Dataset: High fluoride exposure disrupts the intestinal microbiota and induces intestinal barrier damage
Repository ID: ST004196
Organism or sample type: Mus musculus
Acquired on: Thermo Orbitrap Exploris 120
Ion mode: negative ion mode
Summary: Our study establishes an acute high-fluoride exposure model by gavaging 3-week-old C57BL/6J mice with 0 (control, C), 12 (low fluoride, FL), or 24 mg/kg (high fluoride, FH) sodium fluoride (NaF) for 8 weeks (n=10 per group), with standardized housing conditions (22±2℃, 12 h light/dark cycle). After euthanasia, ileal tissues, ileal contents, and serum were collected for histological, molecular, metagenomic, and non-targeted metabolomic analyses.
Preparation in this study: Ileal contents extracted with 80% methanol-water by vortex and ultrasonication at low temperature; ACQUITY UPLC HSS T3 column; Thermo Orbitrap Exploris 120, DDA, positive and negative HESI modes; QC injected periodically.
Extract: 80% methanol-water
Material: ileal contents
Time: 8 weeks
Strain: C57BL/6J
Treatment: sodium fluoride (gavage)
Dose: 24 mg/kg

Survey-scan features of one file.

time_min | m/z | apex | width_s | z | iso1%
6.01 | 428.2796 | 5.6e5 | 2 | 1 | 28
6.01 | 621.3637 | 5.6e5 | 2 | 1 | 36
6.01 | 310.2381 | 5.0e5 | 2 | 1 | 21
6.01 | 313.2378 | 4.7e5 | 4 | - | -
6.02 | 457.2254 | 2.5e6 | 4 | 1 | 34
6.02 | 557.1508 | 7.8e5 | 4 | - | -
6.02 | 456.0684 | 3.9e5 | 3 | 1 | 32
6.02 | 505.3009 | 3.2e6 | 3 | 1 | 30
6.02 | 395.1522 | 1.9e6 | 3 | 1 | 29
6.02 | 462.2275 | 5.0e5 | 2 | 1 | 29
6.02 | 605.2253 | 5.0e5 | 3 | 1 | 34
6.03 | 443.1574 | 4.4e5 | 3 | 1 | 30
6.03 | 117.9284 | 3.5e6 | 5 | - | -
6.03 | 116.9213 | 1.4e6 | 1 | - | -
6.03 | 397.2041 | 1.0e6 | 5 | - | -
6.04 | 591.4624 | 6.6e5 | 19 | 1 | 37
6.04 | 472.0421 | 5.1e5 | 2 | 1 | 28
6.04 | 436.0655 | 4.1e5 | 2 | 1 | 34
6.04 | 537.3268 | 8.6e5 | 3 | 1 | 23
6.04 | 317.2115 | 4.9e5 | 2 | 1 | 25
6.05 | 100.9370 | 7.9e5 | 5 | - | -
6.05 | 236.8166 | 6.5e5 | 30 | - | -
6.05 | 100.9385 | 4.5e5 | 2 | - | -
6.05 | 98.9390 | 2.5e6 | 7 | - | -
6.05 | 693.2936 | 6.9e5 | 2 | 1 | 42
6.05 | 234.8194 | 1.8e6 | 28 | - | -
6.05 | 467.2999 | 6.0e5 | 3 | - | -
6.06 | 201.8017 | 2.1e6 | 34 | - | -
6.06 | 347.1705 | 1.6e6 | 2 | 1 | 20
6.06 | 478.2703 | 1.4e6 | 2 | 1 | 40
6.06 | 384.2535 | 1.1e6 | 2 | 1 | 30
6.06 | 323.1709 | 9.6e5 | 3 | 1 | 16
6.06 | 404.2796 | 6.1e5 | 2 | 1 | 25
6.07 | 542.2206 | 3.1e6 | 2 | 1 | 41
6.07 | 250.1444 | 1.0e6 | 2 | 1 | 14
6.07 | 510.2829 | 9.7e5 | 3 | 1 | 36
6.07 | 560.2313 | 7.2e5 | 2 | 1 | 43
6.07 | 369.1730 | 5.6e5 | 6 | 1 | 35
6.07 | 588.2259 | 5.6e5 | 2 | 1 | 35
6.07 | 409.3062 | 1.8e6 | 2 | 1 | 31
6.07 | 480.2051 | 1.2e6 | 2 | 1 | 30
6.07 | 509.2320 | 4.8e5 | 2 | 1 | 32
6.07 | 885.5986 | 4.5e5 | 1 | 1 | 63
6.08 | 485.2821 | 1.7e6 | 28 | 1 | 35
6.08 | 295.2272 | 1.1e6 | 3 | 1 | 26
6.10 | 661.5036 | 4.3e5 | 4 | 1 | 38
6.10 | 406.2509 | 5.0e5 | 2 | 1 | 28
6.10 | 249.1491 | 4.7e5 | 3 | - | -
6.11 | 416.2799 | 7.9e5 | 2 | 1 | 35
6.11 | 365.2689 | 4.2e5 | 3 | 1 | 27
6.12 | 395.2906 | 2.0e6 | 2 | 1 | 23
6.12 | 116.9213 | 1.2e6 | 2 | - | -
6.12 | 495.2159 | 4.6e5 | 2 | 1 | 35
6.12 | 399.1836 | 4.0e5 | 2 | 1 | 24
6.12 | 299.2586 | 2.2e6 | 2 | 1 | 21
6.12 | 360.2535 | 1.4e6 | 2 | 1 | 28
6.12 | 727.4109 | 1.6e6 | 3 | 1 | 41
6.13 | 500.1676 | 4.3e5 | 6 | - | -
6.13 | 502.1643 | 4.1e5 | 8 | 1 | 32
6.14 | 453.3006 | 8.2e5 | 2 | 1 | 31
6.14 | 499.3069 | 5.8e5 | 2 | 1 | 38
6.14 | 499.0919 | 9.0e5 | 2 | 1 | 20
6.14 | 478.2835 | 4.7e5 | 23 | - | -
6.15 | 436.1788 | 2.5e6 | 2 | 1 | 33
6.15 | 583.4571 | 1.8e6 | 3 | 1 | 38
6.15 | 372.2302 | 1.4e6 | 2 | 1 | 22
6.15 | 497.0952 | 8.0e5 | 2 | 1 | 26
6.15 | 428.2834 | 5.6e5 | 2 | - | -
6.15 | 404.2409 | 5.2e5 | 2 | 1 | 22
6.16 | 98.9390 | 2.6e6 | 2 | - | -
6.16 | 408.2569 | 8.4e5 | 2 | 1 | 21
6.16 | 342.2638 | 7.4e5 | 2 | 1 | 23
6.16 | 269.2117 | 6.7e5 | 2 | 1 | 19
6.18 | 153.8682 | 2.2e6 | 21 | - | -
6.18 | 375.1260 | 4.1e5 | 2 | 1 | 37
6.19 | 117.9284 | 3.5e6 | 7 | - | -
6.19 | 98.9390 | 2.8e6 | 3 | - | -
6.19 | 155.8653 | 1.4e6 | 21 | - | -
6.19 | 440.2105 | 5.3e5 | 2 | 1 | 29
6.19 | 440.2539 | 5.1e5 | 11 | 1 | 29
6.19 | 788.5856 | 5.0e5 | 2 | 1 | 64
6.19 | 483.1158 | 4.9e5 | 3 | 1 | 28
6.19 | 385.2698 | 4.8e5 | 2 | 1 | 39
6.19 | 522.1246 | 4.7e5 | 2 | 1 | 45
6.19 | 422.1995 | 1.2e6 | 2 | 1 | 33
6.19 | 100.9292 | 3.9e5 | 4 | - | -
6.20 | 117.9284 | 3.4e6 | 4 | - | -
6.20 | 480.3085 | 2.9e6 | 4 | 1 | 26
6.20 | 439.2513 | 1.5e6 | 13 | - | -
6.20 | 580.2338 | 4.5e5 | 4 | 1 | 41
6.21 | 607.3843 | 1.7e6 | 3 | 1 | 41
6.22 | 257.2118 | 5.9e5 | 3 | 1 | 16
6.22 | 235.8197 | 4.4e5 | 28 | - | -
6.23 | 295.2273 | 1.1e6 | 3 | 1 | 21
6.24 | 376.2848 | 9.3e5 | 2 | 1 | 27
6.25 | 98.9390 | 2.7e6 | 3 | - | -
6.26 | 100.9289 | 4.1e5 | 3 | - | -
6.27 | 450.1945 | 1.0e6 | 2 | 1 | 35
6.27 | 386.2459 | 5.1e5 | 2 | 1 | 28
6.27 | 511.1111 | 4.4e5 | 2 | - | -
6.27 | 513.1076 | 3.9e5 | 2 | - | -
6.27 | 418.2955 | 1.4e6 | 2 | 1 | 27
6.28 | 595.3842 | 6.2e5 | 4 | 1 | 34
6.29 | 368.2797 | 2.4e6 | 2 | 1 | 23
6.29 | 568.3609 | 1.7e6 | 6 | 1 | 32
6.29 | 468.2051 | 1.0e6 | 2 | 1 | 32
6.30 | 271.2273 | 6.5e5 | 2 | 1 | 15
6.30 | 356.2796 | 4.9e5 | 2 | 1 | 17
6.31 | 397.1679 | 4.0e5 | 3 | - | -
6.31 | 459.3110 | 4.0e5 | 3 | 1 | 35
6.31 | 548.2099 | 1.1e6 | 2 | 1 | 41
6.31 | 484.2613 | 3.9e5 | 2 | - | -
6.33 | 748.5572 | 5.1e5 | 7 | 1 | 44
6.34 | 621.3998 | 1.4e6 | 3 | 1 | 38
6.34 | 492.2722 | 8.1e5 | 2 | 1 | 25
6.34 | 543.1844 | 5.4e5 | 2 | 1 | 49
6.34 | 458.2726 | 4.2e5 | 2 | - | -
6.35 | 460.2614 | 2.5e6 | 2 | 1 | 29
6.35 | 585.1265 | 1.1e6 | 2 | 1 | 34
6.35 | 414.3003 | 8.5e5 | 2 | 1 | 29
6.35 | 487.2801 | 7.5e5 | 2 | 1 | 28
6.35 | 100.9289 | 4.3e5 | 3 | - | -
6.36 | 117.9284 | 3.5e6 | 6 | - | -
6.36 | 98.9390 | 3.6e6 | 6 | - | -
6.36 | 420.1156 | 9.1e5 | 2 | 1 | 31
6.36 | 462.0579 | 8.6e5 | 2 | 1 | 31
6.36 | 443.3002 | 4.8e5 | 2 | - | -
6.36 | 301.2167 | 4.6e5 | 2 | - | -
6.36 | 449.1470 | 7.4e5 | 3 | - | -
6.36 | 100.9292 | 6.1e5 | 5 | - | -
6.37 | 98.9389 | 3.4e6 | 1 | - | -
6.37 | 490.2258 | 1.1e6 | 2 | 1 | 34
6.38 | 687.5194 | 2.5e6 | 4 | 1 | 45
6.38 | 356.1857 | 1.8e6 | 2 | 1 | 23
6.38 | 544.2364 | 1.1e6 | 2 | 1 | 44
6.38 | 426.2764 | 6.8e5 | 2 | 1 | 34
6.38 | 512.2984 | 5.2e5 | 2 | - | -
6.38 | 312.2538 | 7.7e5 | 3 | 1 | 18
6.38 | 480.2872 | 4.5e5 | 2 | 1 | 34
6.41 | 471.3107 | 5.0e5 | 3 | - | -
6.41 | 553.1188 | 5.0e5 | 2 | 1 | 40
6.42 | 453.1942 | 2.1e6 | 3 | 1 | 35
6.42 | 565.2358 | 1.1e6 | 3 | 1 | 46
6.42 | 533.2940 | 6.3e5 | 4 | 1 | 40
6.42 | 426.3006 | 5.8e5 | 2 | - | -
6.42 | 583.2474 | 4.8e5 | 2 | 1 | 47
6.42 | 516.1074 | 4.6e5 | 3 | - | -
6.42 | 611.2419 | 4.5e5 | 2 | 1 | 48
6.42 | 501.2882 | 4.4e5 | 2 | 1 | 35
6.42 | 514.1105 | 6.1e5 | 3 | - | -
6.42 | 534.1968 | 4.0e5 | 3 | 1 | 34
6.43 | 374.2692 | 1.5e6 | 2 | 1 | 27
6.43 | 389.2453 | 1.3e6 | 3 | 1 | 26
6.43 | 205.8393 | 7.4e5 | 3 | - | -
6.43 | 434.2725 | 5.8e5 | 2 | 1 | 36
6.43 | 576.2026 | 2.3e6 | 27 | 1 | 39
6.43 | 482.2208 | 1.6e6 | 2 | 1 | 28
6.43 | 207.8364 | 7.1e5 | 3 | - | -
6.43 | 474.1945 | 6.7e5 | 2 | 1 | 29
6.43 | 431.2586 | 5.5e5 | 2 | 1 | 40
6.43 | 558.4650 | 4.7e5 | 3 | - | -
6.43 | 487.3263 | 4.5e5 | 3 | - | -
6.43 | 114.9339 | 2.7e6 | 6 | - | -
6.43 | 375.1472 | 1.5e6 | 2 | 1 | 14
6.43 | 465.2670 | 1.4e6 | 4 | 1 | 37
6.43 | 118.9267 | 1.4e6 | 15 | - | -
6.43 | 716.5950 | 1.2e6 | 3 | 1 | 42
6.43 | 726.6242 | 1.1e6 | 4 | 1 | 47
6.43 | 467.2830 | 1.0e6 | 4 | 1 | 39
6.43 | 194.9055 | 6.6e5 | 5 | - | -
6.43 | 297.2429 | 6.2e5 | 3 | - | -
6.43 | 215.0324 | 6.2e5 | 3 | - | -
6.43 | 798.5541 | 6.1e5 | 7 | - | -
6.43 | 402.2310 | 6.0e5 | 4 | - | -
6.43 | 165.0190 | 5.5e5 | 4 | - | -
6.43 | 891.6956 | 5.4e5 | 17 | 1 | 34
6.43 | 277.2168 | 4.8e5 | 3 | - | -
6.44 | 438.0581 | 3.1e6 | 2 | 1 | 21
6.44 | 442.0515 | 9.3e5 | 2 | 1 | 28
6.44 | 573.4517 | 9.2e5 | 4 | - | -
6.44 | 638.3637 | 8.9e5 | 2 | 1 | 66
6.44 | 399.3471 | 6.8e5 | 5 | 1 | 32
6.44 | 862.6601 | 5.7e5 | 21 | 1 | 66
6.44 | 425.1469 | 4.5e5 | 4 | 1 | 30
6.44 | 740.5178 | 4.5e5 | 7 | 1 | 43
6.44 | 616.5073 | 4.4e5 | 2 | - | -
6.44 | 130.9289 | 4.3e5 | 5 | - | -
6.44 | 728.6376 | 4.3e5 | 4 | 1 | 45
6.44 | 673.3768 | 4.2e5 | 2 | 1 | 47
6.44 | 616.4609 | 4.1e5 | 9 | - | -
6.44 | 396.1156 | 2.4e6 | 2 | 1 | 30
6.44 | 167.8364 | 5.3e5 | 18 | - | -
6.44 | 230.0527 | 4.3e5 | 3 | - | -
6.44 | 473.2870 | 4.0e5 | 3 | - | -
6.45 | 611.4072 | 1.1e6 | 4 | 1 | 37
6.45 | 334.2512 | 1.1e6 | 2 | 1 | 22
6.45 | 446.2493 | 1.4e6 | 2 | 1 | 19
6.45 | 609.4728 | 4.4e5 | 2 | 1 | 30
6.45 | 100.9066 | 3.9e5 | 3 | - | -
6.46 | 546.1741 | 5.3e5 | 2 | 1 | 43
